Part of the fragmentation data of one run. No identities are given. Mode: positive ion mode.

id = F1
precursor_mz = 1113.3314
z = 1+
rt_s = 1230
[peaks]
  504.4661 / 37
  505.3610 / 30
  779.6678 / 99
  782.7628 / 58
  809.6996 / 49
  813.7308 / 27
  842.4340 / 44
  856.6123 / 35
  927.7846 / 26
  966.6177 / 34
  995.6900 / 37
  1012.3654 / 34
  1026.6914 / 34
  1028.6746 / 88
  1053.6442 / 95
  1055.0599 / 69
  1055.7625 / 34
  1063.5636 / 39
  1075.5955 / 92
  1084.3734 / 30
  1095.1349 / 34
  1095.9496 / 100

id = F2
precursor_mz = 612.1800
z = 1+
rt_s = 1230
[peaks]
  147.0656 / 14
  149.0448 / 24
  221.0840 / 46
  222.0847 / 10
  223.0810 / 19
  239.0943 / 9
  266.9990 / 22
  268.9959 / 17
  281.0507 / 26
  282.0516 / 9
  283.0479 / 19
  285.0096 / 20
  286.0094 / 9
  287.0066 / 15
  299.0610 / 11
  301.0589 / 9
  355.0699 / 64
  356.0702 / 41
  357.0674 / 100
  401.9855 / 8
  402.9815 / 25
  417.0343 / 13

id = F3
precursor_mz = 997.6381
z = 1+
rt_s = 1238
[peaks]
  245.0934 / 11
  339.2889 / 19
  401.2085 / 22
  639.4374 / 100
  640.4409 / 11

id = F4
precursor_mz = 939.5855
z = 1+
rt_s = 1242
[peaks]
  189.0310 / 10
  245.0937 / 28
  309.2784 / 9
  339.2890 / 34
  401.2085 / 41
  639.4375 / 100

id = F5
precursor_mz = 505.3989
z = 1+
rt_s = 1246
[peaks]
  193.0135 / 6
  253.0684 / 9
  303.3692 / 5
  357.2422 / 9
  366.0808 / 7
  385.0812 / 6
  413.4582 / 11
  417.3196 / 10
  420.1646 / 5
  421.3643 / 5
  445.5252 / 20
  447.2192 / 100
  449.3168 / 9
  463.1812 / 10
  470.0762 / 9
  473.3592 / 8
  487.2848 / 57
  488.2917 / 61
  489.9281 / 6
  493.9930 / 9
  497.0696 / 62
  497.7057 / 7

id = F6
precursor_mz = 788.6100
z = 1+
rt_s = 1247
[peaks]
  184.0735 / 100
  185.0769 / 24
  186.0776 / 10

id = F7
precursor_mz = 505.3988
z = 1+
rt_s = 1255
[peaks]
  127.1251 / 29
  207.0354 / 36
  390.1308 / 34
  447.2838 / 100

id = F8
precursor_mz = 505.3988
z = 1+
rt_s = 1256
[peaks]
  135.1322 / 10
  253.1172 / 11
  301.0960 / 13
  321.2665 / 13
  347.2124 / 10
  365.0249 / 18
  385.2234 / 9
  387.1992 / 15
  403.3146 / 12
  421.1265 / 14
  441.8695 / 9
  445.2729 / 41
  446.2966 / 18
  447.2566 / 100
  448.1372 / 19
  449.5142 / 41
  461.1416 / 10
  463.1308 / 18
  470.1816 / 18
  487.3308 / 88
  488.3085 / 57
  497.0205 / 95

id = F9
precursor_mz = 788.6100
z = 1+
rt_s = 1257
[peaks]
  184.0514 / 100
  185.0497 / 27
  186.0794 / 10

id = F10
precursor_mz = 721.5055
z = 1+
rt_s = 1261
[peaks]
  184.0740 / 8
  597.6351 / 4
  599.5328 / 6
  607.3885 / 12
  636.3958 / 4
  661.4964 / 8
  662.7880 / 16
  663.4863 / 100
  664.5119 / 20
  685.4660 / 7
  703.6978 / 10
  704.5665 / 12
  705.4885 / 46
  706.4674 / 6

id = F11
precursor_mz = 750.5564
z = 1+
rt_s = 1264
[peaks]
  184.0733 / 100
  185.0771 / 22
  186.0776 / 9

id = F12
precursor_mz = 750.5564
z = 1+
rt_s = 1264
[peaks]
  184.0383 / 100
  185.0667 / 20
  483.5040 / 5
  484.5175 / 4
  607.4753 / 5
  625.5519 / 10
  626.4752 / 13
  663.4658 / 28
  664.3765 / 5
  692.5457 / 6
  732.5174 / 5

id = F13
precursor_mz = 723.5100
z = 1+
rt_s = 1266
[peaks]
  599.5426 / 10
  607.4893 / 5
  663.3995 / 40
  664.4078 / 100
  705.4583 / 15
  706.5373 / 10

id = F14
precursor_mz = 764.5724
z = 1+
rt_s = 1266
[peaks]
  102.1275 / 100

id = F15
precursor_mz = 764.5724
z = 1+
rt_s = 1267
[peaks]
  184.1282 / 27
  185.0730 / 15
  262.2156 / 12
  343.2981 / 11
  500.4305 / 24
  521.5320 / 9
  583.6272 / 23
  601.4914 / 10
  623.6106 / 10
  635.8578 / 10
  663.5183 / 100
  665.4006 / 10
  676.4713 / 11
  704.5541 / 15
  706.3234 / 13
  717.4484 / 9
  720.3916 / 13
  729.6355 / 9
  745.7120 / 21
  746.6053 / 79
  747.4993 / 43
  748.4747 / 48

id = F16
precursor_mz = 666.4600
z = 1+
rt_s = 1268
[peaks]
  440.2046 / 5
  441.2101 / 12
  442.2110 / 9
  495.2330 / 5
  496.2693 / 30
  497.2719 / 98
  498.2745 / 100
  552.3325 / 11
  553.3347 / 56
  554.3378 / 86
  609.3976 / 7
  610.4004 / 28

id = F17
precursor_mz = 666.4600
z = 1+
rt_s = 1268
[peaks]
  553.3407 / 6
  554.3181 / 11
  609.4375 / 30
  610.3457 / 100

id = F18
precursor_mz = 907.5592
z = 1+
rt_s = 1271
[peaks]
  181.0262 / 8
  313.1201 / 17
  369.1827 / 26
  419.2562 / 18
  557.2071 / 26
  607.4127 / 100
  608.4169 / 8
  613.2689 / 53
  669.3317 / 29

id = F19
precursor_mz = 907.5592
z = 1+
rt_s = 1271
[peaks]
  607.4258 / 100
  613.2931 / 9
  669.3347 / 23
  851.4965 / 24

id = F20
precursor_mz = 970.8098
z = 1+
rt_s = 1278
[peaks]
  314.1263 / 8
  369.1827 / 9
  370.1889 / 11
  482.5065 / 12
  558.2127 / 17
  614.2753 / 45
  615.2801 / 9
  669.6560 / 5
  670.3405 / 28
  670.6630 / 100
  671.3408 / 7
  671.6672 / 15

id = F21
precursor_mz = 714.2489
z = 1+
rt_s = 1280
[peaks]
  207.0154 / 6
  237.0719 / 100
  311.0428 / 14
  355.0015 / 7
  371.0322 / 14
  385.0695 / 6
  445.0837 / 6
  459.1775 / 6

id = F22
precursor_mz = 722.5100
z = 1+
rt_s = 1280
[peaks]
  184.0473 / 100
  185.0753 / 21
  705.5206 / 12

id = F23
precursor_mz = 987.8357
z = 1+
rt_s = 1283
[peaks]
  687.6559 / 23
  702.7415 / 9
  768.4117 / 6
  834.7422 / 6
  902.5510 / 21
  903.5909 / 14
  927.7548 / 4
  929.0328 / 8
  929.7313 / 11
  930.6467 / 12
  952.6829 / 34
  970.8214 / 100

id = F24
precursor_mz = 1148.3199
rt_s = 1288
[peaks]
  280.9788 / 16
  340.1646 / 6
  355.0947 / 17
  356.3407 / 6
  357.0485 / 15
  371.0242 / 7
  372.1187 / 6
  429.2838 / 14
  430.1201 / 9
  431.2587 / 11
  503.7322 / 9
  504.3392 / 6
  505.1349 / 9
  768.8550 / 9
  769.6107 / 10
  814.7432 / 11
  892.6546 / 6
  1045.3751 / 8
  1090.8787 / 13
  1110.2031 / 6
  1112.6423 / 28
  1113.3240 / 100

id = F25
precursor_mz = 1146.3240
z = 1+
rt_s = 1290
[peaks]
  281.0692 / 21
  341.1323 / 16
  355.1634 / 49
  429.0853 / 20
  445.3232 / 13
  492.6025 / 16
  503.2052 / 10
  519.3036 / 14
  769.7232 / 18
  820.6246 / 39
  878.5649 / 14
  930.7861 / 10
  1011.7714 / 13
  1022.7437 / 12
  1030.5784 / 27
  1061.7506 / 20
  1069.6179 / 15
  1088.2943 / 11
  1109.5737 / 20
  1111.1298 / 100
  1128.8181 / 15
  1129.8833 / 12

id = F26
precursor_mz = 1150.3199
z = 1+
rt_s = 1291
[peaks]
  283.1559 / 24
  341.0248 / 44
  343.0735 / 15
  356.1736 / 15
  429.1264 / 20
  430.0231 / 31
  431.1024 / 19
  701.4820 / 37
  732.2499 / 17
  849.8798 / 40
  889.6805 / 16
  985.8729 / 15
  993.3718 / 29
  1034.2983 / 22
  1065.2059 / 24
  1092.6433 / 17
  1106.7701 / 28
  1108.1316 / 36
  1113.3030 / 55
  1114.2948 / 66
  1115.2863 / 100
  1131.9890 / 68

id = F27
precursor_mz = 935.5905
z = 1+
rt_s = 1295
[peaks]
  181.0260 / 8
  313.1198 / 16
  369.1824 / 25
  447.2868 / 17
  557.2065 / 25
  613.2686 / 52
  635.4431 / 100
  669.3311 / 29

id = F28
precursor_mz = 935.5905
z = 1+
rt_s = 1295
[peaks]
  613.3024 / 9
  635.4664 / 100
  669.3804 / 24
  879.5605 / 25

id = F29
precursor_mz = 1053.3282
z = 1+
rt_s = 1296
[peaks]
  783.6657 / 21
  794.6451 / 34
  897.6739 / 22
  899.7645 / 30
  935.5923 / 42
  937.0590 / 66
  937.7408 / 22
  964.8873 / 28
  967.8311 / 46
  968.6346 / 73
  975.6805 / 29
  991.5811 / 35
  992.6273 / 68
  993.6733 / 56
  994.8281 / 60
  995.5308 / 41
  1010.6419 / 28
  1015.3013 / 23
  1017.5084 / 56
  1035.0605 / 97
  1035.9575 / 100
  1036.8025 / 35

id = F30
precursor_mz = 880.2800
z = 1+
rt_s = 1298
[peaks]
  163.0603 / 5
  237.0792 / 100
  238.0799 / 26
  239.0759 / 22
  311.0977 / 5

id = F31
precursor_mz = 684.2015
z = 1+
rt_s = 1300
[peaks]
  147.0657 / 12
  149.0449 / 18
  207.0325 / 12
  221.0844 / 41
  223.0637 / 6
  225.0430 / 16
  239.0949 / 8
  266.9990 / 12
  281.0512 / 18
  285.0097 / 10
  299.0619 / 7
  341.0178 / 100
  355.0702 / 57
  359.0286 / 42
  400.9848 / 14
  429.0885 / 34
  475.0029 / 6

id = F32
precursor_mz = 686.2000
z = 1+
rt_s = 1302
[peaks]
  147.0657 / 22
  149.0448 / 36
  207.0324 / 17
  221.0843 / 63
  223.0804 / 19
  225.0431 / 24
  266.9987 / 16
  281.0510 / 23
  285.0096 / 14
  341.0175 / 97
  342.0183 / 56
  343.0154 / 100
  355.0703 / 49
  356.0707 / 29
  357.0676 / 59
  359.0284 / 40
  360.0291 / 25
  361.0261 / 42
  402.9820 / 18
  429.0885 / 20
  430.0890 / 18
  431.0870 / 42

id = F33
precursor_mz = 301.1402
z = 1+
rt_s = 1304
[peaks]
  99.9467 / 1
  215.1181 / 2
  240.1878 / 19
  240.9397 / 4
  243.0523 / 1
  245.0905 / 6
  255.2344 / 3
  273.3282 / 1
  283.2312 / 2
  301.1390 / 100

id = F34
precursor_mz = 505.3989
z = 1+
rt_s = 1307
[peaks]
  221.0510 / 5
  294.2247 / 4
  332.7526 / 8
  350.2564 / 4
  385.1430 / 5
  399.6907 / 7
  402.4267 / 5
  407.3682 / 4
  417.0049 / 7
  419.3662 / 4
  445.3171 / 16
  447.1813 / 63
  448.1790 / 7
  469.2727 / 15
  470.1567 / 8
  473.3612 / 4
  477.4174 / 4
  487.3071 / 51
  488.2076 / 18
  496.8518 / 27
  497.4865 / 10
  505.3943 / 100

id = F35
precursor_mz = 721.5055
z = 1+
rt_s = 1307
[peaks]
  103.9366 / 10
  111.0349 / 10
  184.0740 / 100
  184.9849 / 10
  185.0770 / 20
  205.9532 / 11
  218.9079 / 10
  248.1216 / 11
  304.7748 / 10
  331.0100 / 15
  421.8186 / 11
  662.2433 / 11
  667.4772 / 21
  716.1418 / 14

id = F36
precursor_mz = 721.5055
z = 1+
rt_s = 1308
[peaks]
  184.1589 / 29
  283.1559 / 13
  437.3068 / 14
  465.3919 / 22
  469.2854 / 11
  595.4504 / 10
  597.3647 / 20
  636.3346 / 13
  644.9194 / 12
  660.9708 / 11
  661.6786 / 42
  663.4525 / 32
  665.5446 / 13
  675.0059 / 12
  683.4857 / 14
  685.5019 / 51
  691.5506 / 18
  694.7191 / 12
  702.5432 / 18
  703.6435 / 100
  704.4667 / 41
  713.1258 / 18

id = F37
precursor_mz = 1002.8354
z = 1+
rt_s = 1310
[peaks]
  189.0311 / 5
  245.0938 / 13
  246.1000 / 12
  402.2151 / 26
  702.6888 / 100

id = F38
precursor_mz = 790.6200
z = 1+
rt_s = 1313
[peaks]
  184.0552 / 100
  185.0528 / 24
  186.0478 / 8
  790.6248 / 11

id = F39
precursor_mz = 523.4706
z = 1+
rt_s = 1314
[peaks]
  109.0772 / 15
  111.0880 / 9
  123.0894 / 23
  125.1139 / 6
  137.1197 / 22
  165.1617 / 6
  183.1865 / 4
  193.2384 / 9
  211.1430 / 100
  221.2434 / 7
  239.2064 / 93

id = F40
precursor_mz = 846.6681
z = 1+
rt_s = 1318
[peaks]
  104.9765 / 4
  146.9815 / 12
  184.0731 / 62
  222.9876 / 4
  240.9938 / 4
  242.0208 / 5
  275.9668 / 6
  276.2914 / 4
  444.9424 / 5
  504.3447 / 100
  506.3590 / 37
  627.5201 / 5
  693.5987 / 4

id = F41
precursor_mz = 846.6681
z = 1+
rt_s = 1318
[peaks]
  184.1050 / 4
  504.3354 / 100
  506.2538 / 31
  562.4028 / 6
  684.6126 / 7
  786.6999 / 4
  787.6709 / 22
  788.6837 / 72
  810.6313 / 36
  811.6826 / 32
  812.6871 / 5
  817.5084 / 5
  828.5362 / 20

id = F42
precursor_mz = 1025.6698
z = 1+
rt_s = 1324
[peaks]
  245.0939 / 10
  337.3105 / 4
  367.3209 / 19
  401.2086 / 22
  667.4699 / 100
  668.4738 / 14

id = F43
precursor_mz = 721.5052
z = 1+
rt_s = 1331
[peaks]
  184.1031 / 10
  270.3273 / 8
  361.7014 / 8
  464.6581 / 6
  465.4418 / 10
  469.4583 / 9
  483.4426 / 15
  551.6266 / 7
  560.6688 / 21
  579.6563 / 9
  580.5814 / 100
  636.4130 / 21
  661.6331 / 23
  663.5468 / 23
  675.0392 / 15
  675.9324 / 7
  685.0202 / 7
  685.7762 / 18
  688.1539 / 7
  703.5872 / 47
  704.6329 / 16
  712.7908 / 9

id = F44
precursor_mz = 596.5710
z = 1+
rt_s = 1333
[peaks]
  150.8616 / 76
  223.9408 / 70
  227.1104 / 85
  374.7765 / 96
  516.1561 / 79
  553.3853 / 94
  564.5445 / 94
  596.5715 / 100

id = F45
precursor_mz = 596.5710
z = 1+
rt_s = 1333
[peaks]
  299.3012 / 12
  311.1936 / 18
  312.3456 / 10
  339.3055 / 13
  434.2470 / 8
  509.5385 / 8
  511.2141 / 16
  519.6654 / 11
  523.2620 / 17
  536.4290 / 42
  538.2918 / 36
  539.1478 / 26
  551.3986 / 14
  560.2270 / 31
  561.3718 / 14
  566.6071 / 8
  577.8489 / 28
  578.6482 / 43
  579.4534 / 100
  581.8069 / 8
  587.3063 / 8
  588.0421 / 13

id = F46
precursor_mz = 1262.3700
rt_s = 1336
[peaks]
  748.8348 / 11
  816.6224 / 23
  862.3360 / 38
  868.2851 / 23
  923.3075 / 14
  938.6973 / 90
  992.6403 / 23
  1045.9441 / 49
  1096.0430 / 23
  1119.4722 / 17
  1128.1080 / 28
  1144.2040 / 51
  1144.8918 / 43
  1145.8688 / 20
  1146.9034 / 100
  1152.4661 / 36
  1173.6771 / 45
  1201.5510 / 36
  1203.7272 / 31
  1204.4849 / 17
  1243.8241 / 72
  1244.9653 / 12

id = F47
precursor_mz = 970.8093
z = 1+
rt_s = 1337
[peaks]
  314.1262 / 7
  369.1826 / 9
  370.1888 / 10
  482.5064 / 12
  558.2125 / 18
  614.2752 / 44
  615.2803 / 7
  669.6564 / 7
  670.3404 / 28
  670.6628 / 100
  671.3400 / 5
  671.6681 / 8

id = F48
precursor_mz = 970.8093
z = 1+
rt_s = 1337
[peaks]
  614.2889 / 9
  669.9878 / 38
  670.6736 / 100
  914.0388 / 6
  914.8235 / 21

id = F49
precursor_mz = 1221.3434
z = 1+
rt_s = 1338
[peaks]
  280.9475 / 13
  355.2400 / 16
  429.1224 / 33
  429.9657 / 10
  431.1477 / 16
  445.2513 / 14
  503.0823 / 34
  800.4994 / 21
  838.5707 / 14
  857.6181 / 8
  859.6144 / 8
  917.6700 / 13
  1106.8052 / 12
  1126.5553 / 15
  1137.7250 / 8
  1162.8772 / 8
  1163.9297 / 44
  1185.5720 / 13
  1186.2627 / 33
  1187.1530 / 100
  1203.8080 / 13
  1204.7739 / 9

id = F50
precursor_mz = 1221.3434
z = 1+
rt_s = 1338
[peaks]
  429.9910 / 13
  503.3080 / 25
  504.1318 / 24
  760.6199 / 13
  992.9373 / 27
  993.9515 / 51
  1035.6010 / 14
  1063.3829 / 16
  1103.6044 / 17
  1105.5023 / 43
  1114.7686 / 17
  1136.4480 / 27
  1163.7032 / 39
  1177.4089 / 29
  1183.0619 / 21
  1184.2070 / 20
  1185.3087 / 58
  1186.2920 / 100
  1192.0728 / 17
  1195.5477 / 18
  1202.8489 / 45
  1203.7711 / 28

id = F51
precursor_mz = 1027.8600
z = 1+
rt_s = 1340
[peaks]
  670.6233 / 5
  968.9390 / 18
  969.8345 / 100
  970.8046 / 97

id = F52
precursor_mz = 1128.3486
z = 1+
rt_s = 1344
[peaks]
  459.3931 / 56
  505.2321 / 19
  671.6436 / 13
  769.5207 / 31
  992.9747 / 57
  994.2618 / 12
  997.9344 / 14
  1002.8099 / 25
  1010.7469 / 26
  1011.7661 / 18
  1013.7086 / 41
  1044.4913 / 78
  1069.5802 / 35
  1071.6023 / 59
  1075.9613 / 17
  1078.8334 / 21
  1090.1118 / 15
  1093.5122 / 24
  1094.6854 / 18
  1111.0627 / 100
  1111.8973 / 78
  1112.8915 / 33

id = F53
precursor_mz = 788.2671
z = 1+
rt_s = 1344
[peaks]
  184.0732 / 100
  237.0791 / 83
  311.0973 / 4

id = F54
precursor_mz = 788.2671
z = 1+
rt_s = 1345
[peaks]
  184.0309 / 34
  207.0117 / 8
  237.0085 / 100
  311.0906 / 14
  355.0542 / 7
  371.0433 / 12
  385.1241 / 6
  445.0701 / 7
  459.0660 / 5
  533.0833 / 5

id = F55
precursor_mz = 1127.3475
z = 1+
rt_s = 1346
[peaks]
  349.9346 / 38
  830.4517 / 35
  902.4822 / 37
  958.7906 / 32
  996.8726 / 29
  1010.4268 / 100
  1012.6429 / 59
  1015.6858 / 56
  1031.9591 / 38
  1043.4952 / 44
  1053.1077 / 40
  1068.8518 / 34
  1070.6809 / 80
  1075.0186 / 72
  1076.1354 / 63
  1079.3605 / 35
  1086.0420 / 28
  1090.7140 / 32
  1092.7340 / 31
  1098.8945 / 35
  1100.6467 / 45
  1110.9441 / 83

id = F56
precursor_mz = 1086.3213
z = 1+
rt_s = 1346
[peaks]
  267.0347 / 12
  356.2631 / 16
  430.1957 / 13
  577.1121 / 10
  664.3716 / 12
  739.7933 / 26
  766.8351 / 17
  833.8474 / 9
  884.8068 / 13
  897.6000 / 12
  959.8455 / 12
  971.7150 / 18
  986.8225 / 11
  1002.8748 / 19
  1026.8844 / 17
  1028.5720 / 29
  1029.7278 / 100
  1038.0754 / 29
  1051.4949 / 74
  1054.2928 / 11
  1069.9186 / 44
  1076.6852 / 15

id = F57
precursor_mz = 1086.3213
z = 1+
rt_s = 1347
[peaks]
  819.4645 / 5
  833.6692 / 5
  883.8585 / 4
  899.0443 / 4
  944.6208 / 5
  964.8684 / 5
  970.3745 / 7
  990.7712 / 5
  998.1016 / 8
  1001.4149 / 13
  1010.5709 / 7
  1026.5582 / 40
  1027.5614 / 8
  1028.7428 / 100
  1037.2499 / 10
  1050.4341 / 16
  1053.2201 / 5
  1068.2128 / 19
  1068.9591 / 17
  1070.6708 / 6
  1083.9148 / 4

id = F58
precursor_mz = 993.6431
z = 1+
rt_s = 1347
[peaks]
  369.1825 / 10
  447.2884 / 7
  557.2068 / 11
  613.2683 / 38
  614.2740 / 5
  635.4430 / 100
  636.4461 / 15
  669.3312 / 35
  670.3391 / 5
  935.5933 / 6

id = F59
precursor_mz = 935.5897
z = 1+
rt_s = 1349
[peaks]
  181.0262 / 9
  313.1201 / 17
  369.1828 / 26
  447.2873 / 17
  557.2071 / 27
  613.2693 / 53
  635.4437 / 100
  669.3317 / 27

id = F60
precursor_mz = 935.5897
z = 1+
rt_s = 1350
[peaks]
  613.2394 / 9
  635.4332 / 100
  669.3151 / 22
  879.4974 / 24

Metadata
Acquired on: LTQ Velos ETD
Run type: pooled QC
Method: lipidomics LC-MS/MS positive mode
Study: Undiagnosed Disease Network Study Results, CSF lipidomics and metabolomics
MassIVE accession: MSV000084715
